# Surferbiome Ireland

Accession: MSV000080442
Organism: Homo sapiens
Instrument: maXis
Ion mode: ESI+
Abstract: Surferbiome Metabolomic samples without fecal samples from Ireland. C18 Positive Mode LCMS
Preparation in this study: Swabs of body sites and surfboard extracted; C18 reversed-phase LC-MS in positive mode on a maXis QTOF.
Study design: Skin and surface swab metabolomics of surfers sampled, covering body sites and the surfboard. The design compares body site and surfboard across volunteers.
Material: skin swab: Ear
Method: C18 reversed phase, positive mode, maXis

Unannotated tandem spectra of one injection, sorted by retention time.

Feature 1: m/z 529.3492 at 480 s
97.1016:2125
123.0810:2156
125.0943:5127
153.0560:2281
159.1148:2188
163.1546:2844
185.0960:2281
191.0990:2281
216.1333:2500
227.1713:2688
295.1528:4031
321.2094:3406
327.1937:2188
329.2428:3000
333.2404:2281
338.2596:2312
339.2845:2781
349.1454:2125
431.2761:2812
509.3953:5000
511.4123:3062
512.4107:2281
526.3699:2969
526.4264:2375
527.3300:3062
527.3369:2250
527.4321:3250
529.3444:10000

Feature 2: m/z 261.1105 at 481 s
104.0717:750
122.0093:1813
165.1002:1781
207.1689:1219
209.1522:1719
219.1597:1375
221.0619:1750
225.2250:2156
227.1622:938
227.9599:1344
228.1280:2031
243.1511:1781
261.1092:10000

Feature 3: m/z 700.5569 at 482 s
81.0717:3611
89.0584:3999
96.0520:3999
111.0473:3555
123.0829:3833
133.0874:10000
165.0901:4167
184.0941:4834
199.1540:3889
201.9098:3889
209.1544:3723
210.0775:3777
217.2014:3555
225.2609:6279
267.1534:4277
295.2677:3723
337.1626:4666
338.3658:4390
357.0493:4221
389.1917:6167
402.2444:3777
548.3936:3611
683.5373:5835
685.7703:3555
697.4578:5498
697.5088:7500
698.0157:4277
700.5576:8223

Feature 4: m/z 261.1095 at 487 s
127.0735:1691
143.1076:1924
150.0990:1604
160.0136:1428
161.0840:1749
165.1307:1632
166.9313:1895
168.1096:1691
191.1400:1108
210.0742:1224
227.1859:875
235.0549:1604
240.9921:1050
248.0823:1458
261.1100:10000

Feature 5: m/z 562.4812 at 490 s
103.0399:1941
111.0785:1860
112.0843:1752
121.0975:1725
165.0591:1832
171.1048:1860
178.1266:1725
187.1459:2937
220.1680:2426
241.1557:1752
251.1211:2345
265.2676:2021
276.2044:1752
280.2662:1779
306.2444:2048
352.7572:1752
385.2638:2048
411.3600:3181
423.3108:2238
437.2810:1752
485.3786:1914
506.7204:1832
514.4656:2399
544.4744:4177
545.4782:1914
549.4404:2452
559.4033:2561
562.4846:10000

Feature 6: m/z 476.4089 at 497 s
81.0675:4919
95.0517:4841
95.0840:5078
107.0849:8213
109.1001:4722
123.1142:4246
127.1111:5435
135.1177:5435
137.1323:5874
139.1115:4644
143.1067:6270
147.1165:7104
149.1322:4326
159.1151:8018
162.1324:4285
165.1285:4207
167.1070:10000
174.1363:4207
187.1453:4326
201.1662:5239
211.1507:4009
215.1833:5752
217.2002:4126
283.2464:4009
359.2929:4048
423.3563:7817
424.3659:5356
441.3747:8296

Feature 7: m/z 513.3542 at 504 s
85.1032:1685
123.0424:3154
125.0940:1685
167.1142:1765
168.1142:1711
187.1414:1658
189.1150:1765
192.1147:1765
205.1201:1631
211.0970:2942
231.0681:1952
237.1846:1818
243.1640:2085
279.2795:1631
312.2317:1631
313.2802:2808
339.2273:1765
354.3393:1658
380.2056:1979
445.2368:1738
452.7933:1818
479.3672:1925
481.3861:5132
496.2700:1711
497.3818:2834
497.3938:2620
511.3931:3101
513.3556:10000

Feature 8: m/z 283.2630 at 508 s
99.0777:4375
101.0622:3472
111.0453:3403
111.1187:3818
113.0950:5762
125.0940:4236
135.1186:3333
141.1529:4097
149.1332:7710
153.1664:3750
154.9973:3750
155.1310:3403
163.1498:3750
167.1481:4097
177.1645:4236
218.9336:3542
219.2109:6807
219.2409:5068
219.9955:4097
223.2013:3472
237.2221:10000
238.2296:4236
238.2603:6250
242.2826:6665
244.0637:3750
261.8959:3611
265.1391:3542
269.1285:3750

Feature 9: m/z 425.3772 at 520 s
81.0727:3889
83.0853:4556
95.0496:3555
95.0851:6611
105.0742:9668
107.0867:4167
118.0851:3611
119.0830:4500
123.1144:5444
135.1162:5776
137.1369:3555
147.1190:5332
149.1315:7109
152.9980:5225
155.1435:4055
162.9816:6943
180.9900:6445
181.9914:3777
195.1159:4167
213.1615:4834
229.2017:5557
233.2005:3723
237.0539:4055
293.1116:3611
371.2400:4111
407.3676:5054
423.3223:6001
425.3819:10000

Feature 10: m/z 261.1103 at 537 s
137.1316:639
146.1103:80
151.1142:1119
169.0909:772
173.1342:812
183.1003:772
204.0481:932
210.1525:573
218.0402:253
220.1912:599
223.9949:533
227.1615:959
236.9855:692
245.7278:453
247.8669:692
261.1111:10000

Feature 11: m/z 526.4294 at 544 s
84.9418:2427
90.0641:2683
107.0852:2573
113.0779:2169
125.0939:2354
133.0864:4854
135.8797:3015
136.1208:2354
137.1338:2610
142.9352:4265
145.1051:2610
148.0871:2390
158.9116:2427
163.1471:2390
167.1243:2537
193.0993:2206
193.2016:2573
218.1987:2133
233.1807:2573
239.1507:2133
265.2163:2573
297.2437:2500
327.2083:4192
338.1063:2427
509.4017:5259
511.2883:2979
511.4306:2133
526.4290:10000

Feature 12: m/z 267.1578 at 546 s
143.0771:1404
158.0963:1228
165.1082:1316
170.0565:1578
175.1752:1404
185.1153:1024
189.1205:1666
191.1034:1754
192.0624:1462
197.1284:1608
205.1999:1053
207.1321:1521
209.1284:1696
221.1333:1433
225.1151:1550
226.1093:994
227.1327:1111
227.1537:1140
232.0966:175
249.1428:2368
249.1833:1287
249.2178:1637
252.7859:175
267.1589:10000
